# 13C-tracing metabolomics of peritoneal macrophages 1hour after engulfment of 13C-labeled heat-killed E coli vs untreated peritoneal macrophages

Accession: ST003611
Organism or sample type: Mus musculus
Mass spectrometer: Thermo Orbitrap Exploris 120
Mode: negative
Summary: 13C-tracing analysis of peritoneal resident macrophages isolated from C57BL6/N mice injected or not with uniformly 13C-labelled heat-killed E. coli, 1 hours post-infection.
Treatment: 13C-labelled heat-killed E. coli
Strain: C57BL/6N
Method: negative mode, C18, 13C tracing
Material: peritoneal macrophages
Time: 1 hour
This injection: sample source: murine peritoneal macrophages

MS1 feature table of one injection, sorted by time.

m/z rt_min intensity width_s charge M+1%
193.087 1.78 1.8e5 6 - -
466.193 1.78 1.8e5 3 - -
367.134 1.78 1.3e5 2 - -
294.065 1.78 1.3e5 1 - -
378.141 1.78 1.2e5 8 - -
175.061 1.78 1.2e5 3 - -
237.077 1.78 1.1e5 2 - -
452.177 1.78 1.0e5 2 - -
319.140 1.79 1.0e6 4 1 20
115.076 1.79 8.9e5 2 - -
305.124 1.79 5.7e5 3 - -
392.156 1.79 5.2e5 2 - -
391.197 1.79 4.2e5 6 - -
406.172 1.79 2.7e5 2 - -
379.153 1.79 2.7e5 2 - -
353.032 1.79 2.6e5 3 - -
329.668 1.79 2.3e5 1 - -
301.041 1.79 2.2e5 4 - -
141.092 1.79 2.1e5 4 - -
383.208 1.79 1.3e5 4 - -
267.087 1.79 1.0e5 1 - -
309.093 1.79 9.9e4 1 - -
392.120 1.79 9.9e4 4 - -
461.112 1.79 9.7e4 1 - -
343.176 1.79 7.2e5 14 1 22
365.137 1.79 5.0e5 2 - -
197.082 1.79 4.8e5 4 - -
498.290 1.79 3.5e5 1 - -
262.096 1.79 2.6e5 1 - -
169.051 1.79 2.2e5 7 - -
311.113 1.79 2.2e5 7 - -
380.051 1.79 1.9e5 3 - -
293.080 1.79 1.8e5 4 - -
177.092 1.79 1.7e5 5 - -
194.906 1.79 1.5e5 4 - -
339.181 1.79 1.4e5 4 - -
225.150 1.79 1.0e5 2 - -
377.182 1.80 8.8e5 2 1 20
225.113 1.80 5.8e5 9 - -
339.003 1.80 4.5e5 5 - -
291.145 1.80 2.7e5 4 - -
334.115 1.80 1.5e5 4 - -
394.172 1.80 1.3e5 2 - -
362.154 1.80 1.1e5 3 - -
393.132 1.80 1.1e5 4 - -
449.203 1.80 1.1e5 2 - -
363.166 1.80 9.6e5 2 1 20
319.176 1.80 8.5e5 3 1 20
126.965 1.80 7.9e5 15 - -
329.124 1.80 6.4e5 6 1 16
195.103 1.80 6.4e5 3 - -
675.363 1.80 5.8e5 2 - -
255.160 1.80 4.4e5 3 - -
167.071 1.80 3.1e5 10 - -
315.109 1.80 3.0e5 6 - -
672.353 1.80 2.9e5 1 - -
300.044 1.80 2.7e5 3 - -
673.357 1.80 2.3e5 1 - -
334.670 1.80 2.3e5 1 - -
380.156 1.80 2.3e5 3 - -
379.117 1.80 2.3e5 3 - -
671.350 1.80 2.0e5 1 - -
345.050 1.80 1.8e5 8 - -
447.260 1.80 1.7e5 7 - -
450.162 1.80 1.7e5 5 - -
377.022 1.80 1.7e5 4 - -
433.172 1.80 1.5e5 5 - -
355.213 1.80 1.0e5 4 - -
390.141 1.80 1.0e5 3 - -
337.178 1.81 9.6e5 2 - -
300.098 1.81 8.1e5 5 1 22
450.198 1.81 6.4e5 2 1 24
443.142 1.81 5.5e5 4 - -
249.153 1.81 5.4e5 2 - -
286.083 1.81 4.8e5 5 - -
303.109 1.81 4.6e5 5 - -
336.175 1.81 4.5e5 2 - -
447.224 1.81 4.5e5 11 - -
318.980 1.81 4.1e5 1 - -
335.673 1.81 3.9e5 2 - -
389.145 1.81 3.9e5 4 - -
406.136 1.81 3.7e5 2 - -
362.970 1.81 3.7e5 1 - -
335.171 1.81 2.9e5 2 - -
353.137 1.81 2.9e5 2 - -
334.168 1.81 2.7e5 1 - -
464.178 1.81 2.1e5 6 - -
332.180 1.81 2.0e5 6 - -
464.214 1.81 1.9e5 3 - -
437.195 1.81 1.9e5 2 - -
376.169 1.81 1.7e5 8 - -
307.140 1.81 1.6e5 3 - -
425.176 1.81 1.2e5 1 - -
256.236 1.81 1.2e5 5 - -
508.204 1.81 1.2e5 2 - -
293.124 1.81 1.1e5 1 - -
670.347 1.81 1.1e5 1 - -
155.108 1.81 9.9e4 2 - -
165.092 1.81 9.8e4 4 - -
367.153 1.81 9.6e4 2 - -
243.160 1.81 1.1e6 2 1 13
221.067 1.81 8.4e5 5 - -
423.179 1.81 3.6e5 3 - -
159.066 1.81 3.3e5 15 - -
321.081 1.81 2.9e5 5 - -
505.138 1.81 2.2e5 2 - -
242.148 1.81 1.8e5 3 - -
267.073 1.81 1.7e5 6 - -
420.151 1.81 1.6e5 6 - -
435.224 1.81 1.5e5 7 - -
449.239 1.81 1.4e5 7 - -
379.197 1.81 1.3e5 6 - -
320.099 1.81 1.3e5 4 - -
222.067 1.81 1.2e5 3 - -
135.044 1.81 1.1e5 2 - -
349.106 1.81 1.0e5 3 - -
305.161 1.82 1.1e6 5 1 16
330.676 1.82 9.2e5 1 - -
401.182 1.82 8.6e5 11 1 27
228.161 1.82 4.9e5 2 - -
662.360 1.82 4.2e5 2 - -
508.240 1.82 3.9e5 2 - -
329.673 1.82 3.5e5 1 - -
329.171 1.82 3.2e5 1 - -
73.029 1.82 2.2e5 21 - -
137.061 1.82 2.0e5 7 - -
659.350 1.82 1.8e5 1 - -
325.148 1.82 1.8e5 2 - -
563.180 1.82 1.7e5 1 - -
437.158 1.82 1.6e5 3 - -
327.109 1.82 1.5e5 6 - -
269.176 1.82 1.2e5 1 - -
251.093 1.82 9.9e4 1 - -
199.134 1.82 8.8e5 3 1 15
433.208 1.82 4.6e5 8 1 33
89.024 1.82 4.3e5 8 - -
403.161 1.82 3.8e5 6 - -
447.134 1.82 3.6e5 2 - -
287.080 1.82 3.4e5 5 - -
276.054 1.82 2.2e5 5 - -
328.168 1.82 1.9e5 2 - -
377.218 1.82 1.9e5 5 - -
660.353 1.82 1.9e5 1 - -
375.130 1.82 1.8e5 4 - -
391.161 1.82 1.6e5 7 - -
445.244 1.83 8.2e5 2 1 27
267.124 1.83 7.1e5 6 1 17
302.073 1.83 5.6e5 6 - -
261.098 1.83 4.1e5 7 - -
146.025 1.83 3.6e5 2 - -
171.066 1.83 3.2e5 9 - -
355.140 1.83 3.1e5 8 - -
353.161 1.83 2.7e5 7 - -
461.203 1.83 2.6e5 6 - -
111.045 1.83 2.5e5 6 - -
321.156 1.83 2.3e5 3 - -
436.183 1.83 2.0e5 7 - -
71.014 1.83 2.0e5 9 - -
481.221 1.83 1.9e5 2 - -
438.198 1.83 1.8e5 2 - -
401.145 1.83 1.5e5 8 - -
444.142 1.83 1.4e5 3 - -
283.119 1.83 1.0e6 6 1 16
285.134 1.83 8.2e5 9 - -
429.177 1.83 6.8e5 2 1 19
596.220 1.83 5.4e5 2 - -
121.030 1.83 4.6e5 6 - -
389.218 1.83 4.6e5 9 1 24
286.087 1.83 3.9e5 5 - -
633.149 1.83 2.7e5 1 - -
503.250 1.83 2.3e5 10 - -
189.077 1.83 2.2e5 2 - -
421.208 1.83 1.9e5 6 - -
773.309 1.83 1.6e5 1 - -
407.192 1.83 1.5e5 3 - -
173.082 1.83 1.5e5 14 - -
351.121 1.83 1.5e5 7 - -
441.177 1.83 1.3e5 7 - -
181.123 1.83 1.1e5 2 - -
412.967 1.83 6.1e5 1 - -
247.155 1.83 6.0e5 2 - -
368.977 1.83 3.6e5 1 - -
327.164 1.83 3.1e5 3 - -
503.286 1.83 2.8e5 4 - -
331.213 1.83 2.4e5 3 - -
352.197 1.83 2.3e5 1 - -
339.163 1.83 2.1e5 2 - -
349.187 1.83 2.0e5 5 - -
281.123 1.83 1.8e5 4 - -
496.240 1.83 1.7e5 2 - -
135.045 1.83 1.6e5 2 - -
452.214 1.83 1.3e5 2 - -
555.206 1.83 1.1e5 1 - -
357.156 1.84 9.8e5 8 1 21
295.119 1.84 8.9e5 3 1 25
155.071 1.84 8.3e5 10 - -
129.092 1.84 7.8e5 3 - -
363.202 1.84 6.9e5 3 1 19
445.208 1.84 5.4e5 6 1 26
433.244 1.84 5.0e5 4 1 26
145.051 1.84 3.5e5 9 - -
225.077 1.84 3.2e5 5 - -
475.219 1.84 2.6e5 7 - -
118.927 1.84 2.2e5 9 - -
297.098 1.84 1.5e5 8 - -
113.024 1.84 1.2e5 8 - -
99.045 1.84 9.0e5 9 - -
195.066 1.84 3.3e5 3 - -
151.076 1.84 2.9e5 4 - -
341.124 1.84 2.4e5 6 - -
448.182 1.84 2.4e5 6 - -
559.276 1.84 2.3e5 4 - -
151.040 1.84 2.1e5 2 - -
477.234 1.84 1.6e5 7 - -
445.172 1.84 1.4e5 8 - -
421.244 1.84 1.4e5 4 - -
566.282 1.84 1.3e5 2 - -
203.129 1.84 1.3e5 2 - -
297.135 1.85 8.7e5 6 1 15
341.161 1.85 6.7e5 9 - -
299.113 1.85 6.5e5 6 1 20
113.061 1.85 4.7e5 12 - -
189.150 1.85 3.6e5 2 - -
235.098 1.85 3.3e5 2 - -
146.966 1.85 3.2e5 6 - -
489.234 1.85 2.8e5 10 - -
209.118 1.85 2.2e5 5 - -
459.187 1.85 2.0e5 7 - -
328.148 1.85 2.0e5 5 - -
293.143 1.85 1.9e5 1 - -
153.056 1.85 1.8e5 6 - -
156.991 1.85 1.5e5 9 - -
143.108 1.85 1.4e5 9 - -
478.193 1.85 1.3e5 6 - -
233.103 1.85 1.2e5 2 - -
349.150 1.85 1.1e5 8 - -
427.161 1.85 9.4e4 1 - -
127.001 1.85 9.2e5 14 - -
339.145 1.85 5.1e5 6 - -
419.192 1.85 4.2e5 6 - -
320.190 1.85 3.8e5 1 - -
492.209 1.85 1.9e5 5 - -
349.142 1.85 1.8e5 2 - -
391.315 1.85 1.6e5 2 - -
387.166 1.86 1.0e6 6 1 17
431.192 1.86 9.6e5 3 1 18
371.171 1.86 7.1e5 11 - -
417.177 1.86 5.6e5 6 1 29
375.239 1.86 5.4e5 3 1 23
269.140 1.86 4.8e5 12 - -
369.156 1.86 4.3e5 6 - -
399.166 1.86 3.6e5 8 - -
225.062 1.86 3.3e5 2 - -
245.176 1.86 2.6e5 5 - -
491.286 1.86 1.8e5 4 - -
223.098 1.86 1.8e5 8 - -
431.265 1.86 1.6e5 5 - -
209.082 1.86 1.5e5 9 - -
355.195 1.86 1.2e5 4 - -
477.271 1.86 1.2e5 2 - -
490.193 1.86 1.2e5 3 - -
371.208 1.86 9.3e5 2 1 21
227.129 1.86 8.9e5 3 - -
327.145 1.86 8.0e5 6 - -
295.137 1.86 6.3e5 2 - -
283.104 1.86 3.7e5 6 - -
341.179 1.86 3.0e5 2 - -
489.271 1.86 2.5e5 11 - -
434.167 1.86 2.5e5 6 - -
407.184 1.86 1.5e5 1 - -
371.244 1.86 1.5e5 2 - -
342.164 1.86 1.4e5 5 - -
506.224 1.86 1.4e5 4 - -
517.229 1.86 1.3e5 4 - -
353.179 1.86 1.2e5 1 - -
503.214 1.86 1.2e5 4 - -
309.171 1.86 1.2e5 2 - -
478.229 1.86 1.0e5 2 - -
325.129 1.87 2.6e5 5 - -
473.203 1.87 2.1e5 10 - -
335.111 1.87 2.1e5 1 - -
434.203 1.87 2.0e5 2 - -
160.936 1.87 2.0e5 16 - -
506.188 1.87 1.2e5 2 - -
347.171 1.87 8.8e5 7 - -
285.207 1.87 4.1e5 2 - -
311.150 1.87 3.9e5 6 - -
534.984 1.87 2.8e5 1 - -
419.151 1.87 1.7e5 3 - -
491.250 1.87 1.6e5 8 - -
303.218 1.87 1.3e5 2 - -
217.003 1.87 1.1e5 3 - -
361.187 1.87 1.1e6 3 1 20
373.150 1.87 1.0e6 4 1 20
301.166 1.87 9.6e5 8 1 16
169.087 1.87 7.1e5 7 - -
573.292 1.87 3.3e5 2 - -
374.190 1.87 2.9e5 6 - -
361.223 1.87 2.2e5 7 - -
183.066 1.87 2.1e5 7 - -
433.281 1.87 1.7e5 3 - -
125.097 1.87 1.3e5 3 - -
455.193 1.87 1.3e5 2 - -
559.312 1.87 1.2e5 2 - -
359.066 1.88 5.1e5 8 - -
271.155 1.88 4.7e5 16 - -
429.250 1.88 4.6e5 4 1 29
582.378 1.88 3.9e5 6 1 41
515.214 1.88 3.4e5 1 - -
580.362 1.88 3.2e5 3 - -
682.256 1.88 3.0e5 1 - -
256.192 1.88 2.5e5 1 - -
182.989 1.88 2.5e5 5 - -
487.219 1.88 2.3e5 11 - -
531.281 1.88 1.9e5 5 - -
719.186 1.88 1.8e5 1 - -
420.187 1.88 1.4e5 2 - -
405.268 1.88 9.5e4 2 - -
161.100 1.88 9.6e5 9 - -
144.045 1.88 8.5e5 2 - -
429.213 1.88 7.9e5 9 - -
385.187 1.88 6.4e5 9 1 23
459.224 1.88 5.6e5 9 - -
487.255 1.88 4.3e5 4 - -
247.191 1.88 3.3e5 2 - -
153.076 1.88 3.1e5 1 - -
595.289 1.88 2.6e5 1 - -
405.177 1.88 2.4e5 11 - -
501.234 1.88 2.4e5 12 - -
515.250 1.88 2.2e5 12 - -
348.175 1.88 1.8e5 9 - -
240.096 1.88 1.3e5 1 - -
547.276 1.88 1.1e5 4 - -
403.197 1.89 8.1e5 15 1 28
359.207 1.89 5.8e5 5 - -
303.181 1.89 4.9e5 7 - -
281.103 1.89 2.8e5 5 - -
382.131 1.89 2.6e5 2 - -
415.161 1.89 2.6e5 8 - -
333.135 1.89 2.6e5 1 - -
347.151 1.89 2.4e5 2 - -
263.129 1.89 2.4e5 2 - -
309.134 1.89 2.0e5 9 - -
127.076 1.89 1.5e5 2 - -
395.171 1.89 1.2e5 3 - -
365.073 1.89 9.6e5 2 - -
365.140 1.89 6.1e5 2 - -
563.308 1.89 5.9e5 1 - -
223.118 1.89 4.9e5 9 - -
266.148 1.89 4.1e5 1 - -
138.020 1.89 3.6e5 4 - -
253.093 1.89 3.3e5 8 - -
385.150 1.89 3.2e5 9 - -
380.159 1.89 2.3e5 2 - -
350.125 1.89 1.5e5 1 - -
261.134 1.89 1.3e5 2 - -
533.261 1.89 1.1e5 3 - -
595.313 1.90 9.4e5 1 - -
237.098 1.90 9.3e5 9 - -
357.192 1.90 8.2e5 11 1 23
229.108 1.90 7.8e5 3 - -
216.854 1.90 6.5e5 4 - -
183.012 1.90 5.2e5 2 - -
617.295 1.90 5.1e5 1 - -
211.098 1.90 5.0e5 9 - -
585.290 1.90 4.9e5 1 - -
413.182 1.90 4.8e5 8 - -
461.239 1.90 3.5e5 7 - -
273.171 1.90 3.4e5 6 - -
649.329 1.90 2.1e5 1 - -
217.854 1.90 1.8e5 1 - -
460.227 1.90 1.6e5 9 - -
443.265 1.90 1.4e5 4 - -
587.307 1.90 5.8e5 2 - -
289.166 1.90 4.2e5 2 - -
475.255 1.90 3.9e5 8 - -
417.249 1.90 3.1e5 6 - -
419.229 1.90 3.0e5 14 - -
441.213 1.90 3.0e5 12 - -
248.080 1.90 2.9e5 4 - -
270.208 1.90 2.7e5 2 - -
416.237 1.90 2.6e5 7 - -
430.216 1.90 2.4e5 6 - -
313.115 1.90 2.3e5 8 - -
487.291 1.90 2.2e5 14 - -
545.297 1.90 2.0e5 5 - -
405.249 1.90 1.7e5 2 - -
337.130 1.90 1.6e5 4 - -
295.155 1.90 1.6e5 4 - -
222.121 1.91 7.9e5 9 - -
399.202 1.91 6.4e5 9 - -
473.239 1.91 6.0e5 7 - -
145.051 1.91 2.3e5 8 - -
372.174 1.91 1.8e5 11 - -
545.261 1.91 1.7e5 12 - -
872.694 1.91 1.7e5 3 - -
344.180 1.91 1.4e5 4 - -
253.145 1.91 1.1e6 2 1 18
555.273 1.91 9.8e5 1 1 34
282.207 1.91 8.0e5 2 - -
